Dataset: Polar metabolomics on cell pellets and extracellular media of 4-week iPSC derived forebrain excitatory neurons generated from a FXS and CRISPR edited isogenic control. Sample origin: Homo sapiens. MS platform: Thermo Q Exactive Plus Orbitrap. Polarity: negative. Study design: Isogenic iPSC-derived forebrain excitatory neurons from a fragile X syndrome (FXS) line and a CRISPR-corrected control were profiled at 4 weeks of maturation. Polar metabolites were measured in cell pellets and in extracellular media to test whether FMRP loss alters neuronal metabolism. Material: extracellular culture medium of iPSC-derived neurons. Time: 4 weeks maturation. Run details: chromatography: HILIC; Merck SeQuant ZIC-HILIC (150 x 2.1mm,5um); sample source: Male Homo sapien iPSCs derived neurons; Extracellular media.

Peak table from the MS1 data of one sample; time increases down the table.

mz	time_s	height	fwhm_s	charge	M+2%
227.107	36	1.1e5	7	-	-
117.020	38	1.8e5	9	-	-
118.004	46	1.6e5	42	-	-
108.032	47	1.2e5	28	-	-
227.107	47	9.3e4	11	-	-
229.084	49	1.6e5	16	1	-
100.998	50	1.2e5	36	-	-
227.106	50	1.1e5	10	-	-
107.060	50	1.0e5	49	-	-
119.035	53	9.2e4	13	-	-
117.020	65	3.1e5	13	-	-
223.074	65	1.5e5	19	-	-
149.071	65	1.2e5	102	-	-
189.089	65	1.1e5	22	-	-
253.121	65	1.0e5	9	-	-
188.082	65	9.1e4	10	-	-
186.067	65	8.5e4	9	-	-
170.046	68	1.3e5	48	-	-
108.056	69	6.2e5	51	-	-
108.038	69	3.9e5	61	-	-
119.060	69	3.8e5	60	-	-
162.078	69	3.0e5	29	-	-
148.062	69	2.0e5	42	-	-
199.073	69	2.0e5	33	-	-
117.045	69	1.8e5	65	-	-
201.089	69	1.6e5	45	-	-
213.078	69	1.2e5	102	-	-
99.055	69	1.2e5	44	-	-
160.070	69	1.2e5	39	-	-
119.035	69	1.1e5	23	-	-
219.089	69	1.1e5	55	-	-
148.070	69	1.0e5	26	-	-
197.058	69	9.2e4	42	-	-
195.067	69	8.8e4	9	-	-
240.100	69	8.7e4	18	-	-
215.068	69	8.7e4	9	-	-
122.071	70	2.0e5	45	-	-
79.029	70	1.6e5	44	-	-
94.040	70	1.5e5	28	-	-
93.045	70	1.4e5	20	-	-
